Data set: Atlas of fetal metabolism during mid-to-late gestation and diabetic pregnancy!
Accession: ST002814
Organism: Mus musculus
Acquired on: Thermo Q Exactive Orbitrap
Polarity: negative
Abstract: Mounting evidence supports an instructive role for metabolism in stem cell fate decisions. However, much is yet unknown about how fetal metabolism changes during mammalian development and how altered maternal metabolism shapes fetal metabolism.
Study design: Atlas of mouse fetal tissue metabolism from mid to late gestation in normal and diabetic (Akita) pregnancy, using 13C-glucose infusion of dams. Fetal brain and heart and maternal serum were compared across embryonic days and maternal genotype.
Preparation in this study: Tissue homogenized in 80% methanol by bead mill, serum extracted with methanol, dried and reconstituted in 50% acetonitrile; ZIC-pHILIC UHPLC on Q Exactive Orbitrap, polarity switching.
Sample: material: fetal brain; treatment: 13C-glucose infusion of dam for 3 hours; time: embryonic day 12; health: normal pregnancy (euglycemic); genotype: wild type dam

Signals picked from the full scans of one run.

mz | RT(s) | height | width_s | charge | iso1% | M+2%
212.0032 | 414 | 2.6e4 | 13 | - | - | -
185.1168 | 414 | 2.1e4 | 19 | - | - | -
401.0550 | 414 | 2.0e4 | 20 | - | - | -
282.0499 | 417 | 2.1e5 | 16 | - | - | -
239.0758 | 417 | 1.3e5 | 22 | - | - | -
443.1190 | 417 | 9.9e4 | 13 | - | - | -
413.1326 | 417 | 9.7e4 | 16 | - | - | -
297.9710 | 417 | 8.2e4 | 13 | - | - | -
272.9985 | 417 | 7.4e4 | 22 | - | - | -
396.0165 | 417 | 6.7e4 | 25 | - | - | -
286.9765 | 417 | 5.6e4 | 44 | - | - | -
143.0332 | 417 | 5.3e4 | 54 | - | - | -
341.0707 | 417 | 5.1e4 | 53 | - | - | -
302.0713 | 417 | 4.2e4 | 13 | - | - | -
94.9914 | 417 | 2.1e4 | 45 | - | - | -
521.0309 | 420 | 1.5e5 | 13 | - | - | -
155.0080 | 420 | 9.4e4 | 22 | - | - | -
306.0849 | 420 | 8.7e4 | 16 | - | - | -
182.9868 | 420 | 7.6e4 | 19 | - | - | -
190.0304 | 420 | 7.4e4 | 22 | - | - | -
231.0973 | 420 | 7.3e4 | 35 | - | - | -
182.9353 | 420 | 6.6e4 | 130 | - | - | -
771.0585 | 420 | 6.5e4 | 13 | - | - | -
314.0171 | 420 | 4.6e4 | 22 | - | - | -
334.0795 | 420 | 3.9e4 | 16 | - | - | -
184.9322 | 420 | 2.2e4 | 13 | - | - | -
221.0655 | 420 | 2.2e4 | 13 | - | - | -
159.0644 | 423 | 1.0e5 | 31 | - | - | -
222.0604 | 423 | 7.8e4 | 25 | - | - | -
168.0414 | 423 | 7.2e4 | 28 | - | - | -
936.5978 | 423 | 5.2e4 | 13 | - | - | -
487.1151 | 423 | 2.2e4 | 13 | - | - | -
999.1051 | 427 | 1.9e5 | 19 | - | - | -
80.9635 | 427 | 9.1e4 | 401 | - | - | -
881.1630 | 427 | 8.5e4 | 15 | - | - | -
207.9882 | 427 | 8.4e4 | 31 | - | - | -
811.5838 | 427 | 7.8e4 | 13 | - | - | -
90.0438 | 427 | 6.4e4 | 25 | - | - | -
292.0709 | 427 | 4.4e4 | 16 | - | - | -
197.9738 | 427 | 4.4e4 | 25 | - | - | -
248.9916 | 427 | 4.1e4 | 15 | - | - | -
460.1075 | 427 | 3.5e4 | 28 | - | - | -
224.0811 | 427 | 2.0e4 | 16 | - | - | -
631.1376 | 430 | 1.9e5 | 18 | 1 | 25 | -
299.0998 | 430 | 1.1e5 | 22 | - | - | -
756.1502 | 430 | 9.7e4 | 19 | - | - | -
226.0470 | 430 | 9.5e4 | 25 | - | - | -
253.0120 | 430 | 8.0e4 | 18 | - | - | -
330.0748 | 430 | 7.9e4 | 38 | - | - | -
81.9512 | 430 | 7.4e4 | 18 | - | - | -
331.5535 | 430 | 6.9e4 | 25 | - | - | -
128.0058 | 430 | 6.3e4 | 28 | - | - | -
937.5974 | 430 | 6.3e4 | 13 | - | - | -
874.5909 | 430 | 4.7e4 | 13 | - | - | -
220.1454 | 430 | 2.6e4 | 166 | - | - | -
343.0798 | 433 | 2.1e5 | 28 | - | - | -
175.0181 | 433 | 1.7e5 | 25 | - | - | -
249.0623 | 433 | 1.3e5 | 15 | - | - | -
248.9759 | 433 | 1.1e5 | 18 | - | - | -
167.9955 | 433 | 9.5e4 | 22 | - | - | -
106.9789 | 433 | 9.4e4 | 18 | - | - | -
270.0276 | 433 | 8.5e4 | 25 | - | - | -
242.0784 | 433 | 6.0e4 | 25 | - | - | -
149.9849 | 433 | 5.9e4 | 15 | - | - | -
125.9854 | 433 | 5.8e4 | 22 | - | - | -
198.0060 | 433 | 5.5e4 | 37 | - | - | -
272.0433 | 433 | 5.3e4 | 31 | - | - | -
93.9709 | 433 | 5.1e4 | 22 | - | - | -
128.0006 | 433 | 5.0e4 | 18 | - | - | -
302.0995 | 433 | 4.9e4 | 15 | - | - | -
91.2423 | 433 | 3.9e4 | 15 | - | - | -
237.1326 | 433 | 3.5e4 | 54 | - | - | -
179.9956 | 433 | 3.1e4 | 50 | - | - | -
184.9872 | 433 | 2.3e4 | 305 | - | - | -
310.0893 | 436 | 1.3e5 | 25 | - | - | -
880.1468 | 436 | 1.2e5 | 15 | - | - | -
236.0033 | 436 | 1.1e5 | 25 | - | - | -
404.1111 | 436 | 8.1e4 | 21 | - | - | -
88.0470 | 436 | 6.4e4 | 22 | - | - | -
88.0167 | 436 | 6.3e4 | 25 | - | - | -
119.9744 | 436 | 6.1e4 | 21 | - | - | -
334.0432 | 436 | 6.0e4 | 31 | - | - | -
402.1624 | 436 | 5.6e4 | 15 | - | - | -
152.9941 | 436 | 5.5e4 | 22 | - | - | -
232.0811 | 436 | 5.3e4 | 22 | - | - | -
432.1268 | 436 | 4.6e4 | 37 | - | - | -
88.0606 | 436 | 4.5e4 | 19 | - | - | -
364.0775 | 436 | 3.6e4 | 22 | - | - | -
205.0336 | 436 | 3.6e4 | 25 | - | - | -
243.0262 | 436 | 2.5e4 | 25 | - | - | -
755.1321 | 439 | 1.6e5 | 22 | - | - | -
315.0486 | 439 | 1.4e5 | 25 | - | - | -
175.0476 | 439 | 1.2e5 | 28 | - | - | -
189.0025 | 439 | 1.1e5 | 25 | - | - | -
142.9967 | 439 | 9.8e4 | 28 | - | - | -
112.9861 | 439 | 7.9e4 | 22 | - | - | -
363.0720 | 439 | 7.7e4 | 25 | - | - | -
96.9751 | 439 | 5.4e4 | 91 | - | - | -
195.0779 | 439 | 5.3e4 | 56 | - | - | -
278.9970 | 439 | 5.0e4 | 22 | - | - | -
375.0357 | 439 | 4.3e4 | 28 | - | - | -
241.0104 | 442 | 1.4e5 | 28 | 1 | 22 | -
255.0754 | 442 | 1.4e5 | 15 | - | - | -
365.0342 | 442 | 1.2e5 | 22 | - | - | -
261.1304 | 442 | 9.3e4 | 16 | - | - | -
152.0423 | 442 | 9.2e4 | 19 | - | - | -
358.0447 | 442 | 8.5e4 | 16 | - | - | -
299.0310 | 442 | 8.4e4 | 25 | - | - | -
277.0574 | 442 | 8.2e4 | 25 | - | - | -
238.0189 | 442 | 7.7e4 | 25 | - | - | -
131.0573 | 442 | 7.3e4 | 22 | - | - | -
270.0641 | 442 | 7.1e4 | 22 | - | - | -
401.0549 | 442 | 6.1e4 | 22 | - | - | -
886.1996 | 442 | 5.8e4 | 16 | - | - | -
632.1140 | 442 | 5.6e4 | 12 | - | - | -
173.0437 | 442 | 5.5e4 | 61 | - | - | -
361.0904 | 442 | 5.0e4 | 34 | - | - | -
310.1241 | 442 | 5.0e4 | 16 | - | - | -
380.0896 | 442 | 4.9e4 | 22 | - | - | -
413.1542 | 442 | 4.9e4 | 19 | - | - | -
327.0554 | 442 | 3.7e4 | 12 | - | - | -
341.1483 | 442 | 3.6e4 | 16 | - | - | -
429.1491 | 442 | 3.4e4 | 19 | - | - | -
73.6791 | 442 | 3.0e4 | 19 | - | - | -
369.0920 | 442 | 2.9e4 | 16 | - | - | -
276.1298 | 442 | 2.8e4 | 13 | - | - | -
309.1079 | 442 | 2.7e4 | 12 | - | - | -
196.0597 | 442 | 2.6e4 | 19 | - | - | -
511.1581 | 445 | 1.7e5 | 22 | - | - | -
337.0873 | 445 | 1.6e5 | 22 | 1 | 24 | -
175.0151 | 445 | 1.6e5 | 19 | - | - | -
174.9969 | 445 | 1.5e5 | 22 | - | - | -
73.5677 | 445 | 1.2e5 | 22 | - | - | -
636.1721 | 445 | 1.2e5 | 19 | - | - | -
319.0767 | 445 | 1.2e5 | 19 | - | - | -
667.1152 | 445 | 1.2e5 | 22 | 1 | 32 | -
793.1674 | 445 | 1.1e5 | 19 | - | - | -
121.0391 | 445 | 1.1e5 | 31 | - | - | -
386.1444 | 445 | 1.1e5 | 18 | - | - | -
202.0706 | 445 | 1.0e5 | 22 | - | - | -
350.0474 | 445 | 9.7e4 | 22 | - | - | -
175.0836 | 445 | 9.2e4 | 19 | - | - | -
349.0641 | 445 | 8.9e4 | 19 | - | - | -
349.0396 | 445 | 7.6e4 | 22 | - | - | -
262.0555 | 445 | 7.5e4 | 31 | - | - | -
912.1271 | 445 | 7.3e4 | 25 | - | - | -
808.1666 | 445 | 6.0e4 | 13 | - | - | -
253.0006 | 445 | 5.8e4 | 19 | - | - | -
761.1861 | 445 | 5.7e4 | 19 | - | - | -
253.0552 | 445 | 5.4e4 | 25 | - | - | -
323.0713 | 445 | 5.2e4 | 19 | - | - | -
125.0338 | 445 | 5.1e4 | 28 | - | - | -
388.0796 | 445 | 4.5e4 | 19 | - | - | -
329.1225 | 445 | 4.4e4 | 60 | - | - | -
228.0796 | 445 | 4.3e4 | 22 | - | - | -
176.0198 | 445 | 4.2e4 | 28 | - | - | -
350.0675 | 445 | 3.7e4 | 16 | - | - | -
88.0023 | 445 | 3.6e4 | 264 | - | - | -
631.1174 | 445 | 3.4e4 | 16 | - | - | -
301.9800 | 445 | 3.4e4 | 40 | - | - | -
242.0963 | 445 | 3.4e4 | 19 | - | - | -
369.0653 | 445 | 3.4e4 | 16 | - | - | -
321.0444 | 445 | 3.2e4 | 16 | - | - | -
113.0339 | 448 | 1.8e5 | 25 | - | - | -
113.0226 | 448 | 9.1e4 | 40 | - | - | -
236.0760 | 448 | 8.3e4 | 28 | 1 | 28 | -
145.0404 | 448 | 8.1e4 | 22 | - | - | -
145.0785 | 448 | 7.4e4 | 22 | - | - | -
195.0587 | 448 | 6.2e4 | 19 | - | - | -
325.1235 | 448 | 5.8e4 | 22 | - | - | -
378.0704 | 448 | 5.3e4 | 22 | - | - | -
366.0657 | 448 | 4.4e4 | 16 | - | - | -
376.0993 | 448 | 3.9e4 | 16 | - | - | -
73.5667 | 448 | 3.5e4 | 22 | - | - | -
256.0593 | 448 | 3.3e4 | 16 | - | - | -
305.0613 | 448 | 3.3e4 | 13 | - | - | -
436.1109 | 448 | 2.8e4 | 31 | - | - | -
276.0838 | 448 | 2.7e4 | 19 | - | - | -
918.1812 | 448 | 2.6e4 | 16 | - | - | -
383.0446 | 451 | 2.1e5 | 25 | 1 | 12 | -
385.0606 | 451 | 1.9e5 | 22 | 1 | 16 | -
174.9609 | 451 | 8.2e4 | 16 | - | - | -
167.0419 | 451 | 7.6e4 | 25 | - | - | -
341.0494 | 451 | 7.0e4 | 19 | - | - | -
182.8964 | 451 | 5.0e4 | 150 | - | - | -
110.0066 | 451 | 3.5e4 | 19 | - | - | -
259.0559 | 451 | 3.1e4 | 16 | - | - | -
95.0233 | 451 | 2.5e4 | 16 | - | - | -
188.1023 | 455 | 1.7e5 | 19 | - | - | -
471.1025 | 455 | 1.5e5 | 19 | - | - | -
411.0729 | 455 | 9.7e4 | 12 | - | - | -
321.1286 | 455 | 9.6e4 | 19 | - | - | -
292.0573 | 455 | 8.4e4 | 19 | - | - | -
399.0930 | 455 | 8.2e4 | 22 | - | - | -
365.1335 | 455 | 8.1e4 | 22 | - | - | -
196.0270 | 455 | 7.4e4 | 25 | - | - | -
182.9539 | 455 | 7.4e4 | 55 | - | - | -
266.0868 | 455 | 4.6e4 | 22 | - | - | -
279.0754 | 455 | 4.5e4 | 22 | - | - | -
394.0972 | 455 | 4.5e4 | 19 | - | - | -
